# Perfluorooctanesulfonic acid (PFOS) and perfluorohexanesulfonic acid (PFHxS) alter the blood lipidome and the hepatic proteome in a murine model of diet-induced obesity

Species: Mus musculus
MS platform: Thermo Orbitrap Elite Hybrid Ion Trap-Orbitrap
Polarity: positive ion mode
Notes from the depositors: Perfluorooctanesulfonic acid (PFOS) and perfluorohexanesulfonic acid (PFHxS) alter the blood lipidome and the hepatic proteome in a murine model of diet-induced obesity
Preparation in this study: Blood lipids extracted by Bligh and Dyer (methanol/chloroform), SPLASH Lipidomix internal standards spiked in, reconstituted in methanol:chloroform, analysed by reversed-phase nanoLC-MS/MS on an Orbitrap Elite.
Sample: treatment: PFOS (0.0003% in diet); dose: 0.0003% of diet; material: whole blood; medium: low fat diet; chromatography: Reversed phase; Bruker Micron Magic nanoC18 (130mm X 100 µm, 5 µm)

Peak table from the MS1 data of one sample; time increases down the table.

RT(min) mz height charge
3.23 1369.382 2.4e3 1
3.23 357.049 1.9e3 -
3.23 419.316 9.5e2 -
3.23 832.240 8.8e2 -
3.23 655.121 7.9e2 -
3.23 670.152 7.6e2 -
3.26 980.277 4.2e3 1
3.26 506.086 2.3e3 -
3.26 1235.361 1.2e3 -
3.28 579.106 6.6e3 1
3.28 1128.315 4.2e3 1
3.28 373.105 1.3e3 -
3.28 1333.345 1.2e3 -
3.28 507.101 9.9e2 -
3.28 1133.270 7.2e2 -
3.31 1259.326 5.8e3 1
3.31 1334.345 1.9e3 1
3.31 523.132 1.4e3 -
3.34 963.251 1.3e4 -
3.34 964.252 1.3e4 1
3.34 815.214 1.3e4 1
3.34 1185.307 1.2e4 1
3.34 577.126 9.2e3 -
3.34 889.232 6.2e3 -
3.34 667.176 5.9e3 1
3.34 890.233 5.6e3 1
3.34 741.195 4.6e3 1
3.34 651.145 2.5e3 1
3.34 1264.324 1.9e3 -
3.34 521.118 1.7e3 -
3.34 1021.239 1.3e3 1
3.34 402.963 1.3e3 -
3.34 533.191 1.2e3 -
3.34 580.124 1.1e3 -
3.34 800.183 1.1e3 1
3.34 725.164 1.1e3 -
3.42 607.209 1.0e3 -
3.47 378.939 1.1e3 -
3.47 449.120 9.0e2 -
3.49 507.083 1.7e3 -
3.49 653.141 9.5e2 -
3.49 761.219 7.2e2 -
3.53 392.288 1.1e3 -
3.55 495.063 6.9e2 -
3.59 476.199 7.0e2 -
3.61 625.237 7.2e2 -
3.68 428.891 3.1e3 -
3.70 431.892 7.4e2 -
3.73 436.890 2.3e3 -
3.73 560.871 2.0e3 -
3.75 430.914 1.6e3 -
3.75 430.853 1.3e3 -
3.77 424.897 3.2e3 -
3.77 554.855 9.5e2 -
3.82 566.828 7.0e2 -
3.87 454.901 2.6e3 -
3.87 470.873 9.6e2 -
3.89 384.910 8.7e2 -
4.18 375.053 1.0e3 -
4.23 1113.288 1.3e4 -
4.23 963.251 1.0e4 1
4.23 1261.326 5.0e3 -
4.23 966.249 4.6e3 -
4.23 889.233 4.4e3 1
4.23 629.194 1.1e3 -
4.30 1111.288 1.2e4 -
4.30 815.214 9.6e3 1
4.30 1185.307 7.9e3 -
4.30 1147.326 7.4e3 -
4.30 856.207 1.5e3 -
4.30 547.618 1.1e3 -
4.30 800.183 8.3e2 -
4.30 1078.304 7.9e2 -
4.30 1226.301 7.7e2 -
4.34 1226.343 7.4e2 -
4.34 906.259 7.1e2 -
4.37 737.730 8.2e2 -
4.37 972.673 7.4e2 -
4.41 580.124 9.9e2 -
4.41 1132.315 8.6e2 -
4.41 621.637 8.6e2 -
4.41 725.164 7.7e2 1
4.43 356.073 3.8e3 -
4.43 492.052 7.8e2 -
4.46 615.139 2.4e3 1
4.46 376.259 1.3e3 -
4.46 465.143 1.2e3 -
4.46 584.127 7.7e2 -
4.48 1073.307 1.5e4 -
4.48 850.251 1.3e4 -
4.48 1187.306 8.8e3 -
4.48 817.211 4.7e3 -
4.48 835.220 3.7e3 -
4.48 741.195 3.4e3 -
4.48 908.238 2.9e3 -
4.48 854.247 1.9e3 -
4.48 855.207 1.9e3 -
4.48 628.194 1.8e3 -
4.48 776.580 1.2e3 -
4.48 927.268 1.1e3 -
4.48 1152.281 1.1e3 1
4.48 1264.325 1.1e3 -
4.48 633.150 1.1e3 -
4.48 818.591 8.5e2 -
4.48 1235.362 7.7e2 -
4.52 689.158 9.7e2 1
4.54 742.685 1.2e3 2
4.54 395.080 8.9e2 -
4.54 374.080 8.3e2 -
4.57 542.120 2.7e3 -
4.57 392.288 9.6e2 -
4.57 419.316 9.2e2 -
4.57 617.137 8.5e2 -
4.57 967.718 8.3e2 -
4.57 732.774 7.3e2 -
4.57 838.216 6.9e2 -
4.57 483.076 6.8e2 -
4.59 502.787 1.3e3 -
4.59 394.083 1.1e3 -
4.59 839.175 8.8e2 -
4.59 758.650 7.2e2 -
4.59 529.072 7.0e2 -
4.59 1004.245 7.0e2 -
4.62 443.141 8.7e2 -
4.64 521.118 1.8e3 -
4.64 1057.275 1.1e3 1
4.64 617.780 9.1e2 -
4.64 1172.256 8.8e2 -
4.64 1225.301 7.7e2 -
4.64 1132.294 7.5e2 -
4.66 852.230 1.5e3 1
4.66 759.222 1.3e3 -
4.66 582.103 8.8e2 -
4.66 401.984 7.5e2 -
4.66 638.701 7.3e2 -
4.71 543.117 1.9e3 1
4.71 622.736 1.2e3 -
4.71 982.584 7.1e2 -
4.74 660.683 1.0e3 -
4.76 764.667 1.8e3 -
4.76 977.628 7.2e2 -
4.79 452.870 1.2e3 -
4.81 1295.364 2.9e3 1
4.81 835.220 2.6e3 -
4.81 742.195 2.0e3 -
4.81 653.124 1.8e3 -
4.81 734.569 1.7e3 -
4.81 595.137 1.6e3 -
4.81 1023.218 1.4e3 1
4.81 654.125 1.3e3 -
4.81 792.575 1.2e3 -
4.81 637.093 1.2e3 -
4.81 1000.266 1.1e3 -
4.81 669.156 1.1e3 -
4.81 801.162 1.0e3 -
4.81 448.099 8.7e2 -
4.81 727.143 8.7e2 -
4.81 1099.237 7.2e2 -
4.81 929.226 7.2e2 -
4.81 555.698 6.9e2 -
4.83 1072.307 1.2e4 1
4.83 1037.270 1.2e4 1
4.83 850.251 1.1e4 1
4.83 1111.288 7.3e3 1
4.83 1185.307 5.7e3 1
4.83 1146.326 5.3e3 1
4.83 1220.344 5.2e3 1
4.83 963.251 4.8e3 1
4.83 998.288 3.9e3 -
4.83 776.580 3.0e3 -
4.83 1000.287 2.8e3 -
4.83 1259.326 2.8e3 1
4.83 924.270 2.7e3 1
4.83 855.206 2.5e3 1
4.83 890.233 2.3e3 1
4.83 1077.262 2.1e3 1
4.83 1294.363 2.1e3 -
4.83 909.239 1.8e3 -
4.83 1150.326 1.7e3 -
4.83 804.611 1.3e3 -
4.83 475.003 1.3e3 -
4.83 981.279 1.2e3 -
4.83 1152.281 1.2e3 1
4.83 818.590 1.1e3 -
4.83 1227.300 1.1e3 -
4.83 597.133 8.8e2 -
4.83 1002.286 7.8e2 -
4.83 547.618 7.7e2 -
4.86 471.096 6.8e2 -
4.88 884.617 8.3e2 -
4.92 670.153 6.9e2 -
4.99 597.153 6.9e2 -
5.02 625.699 7.0e2 -
5.14 433.889 7.5e2 -
5.17 557.095 6.9e2 -
5.30 760.220 9.3e2 -
5.34 522.113 1.1e3 -
5.39 371.316 2.0e3 1
5.39 392.288 1.2e3 -
5.39 660.682 1.1e3 -
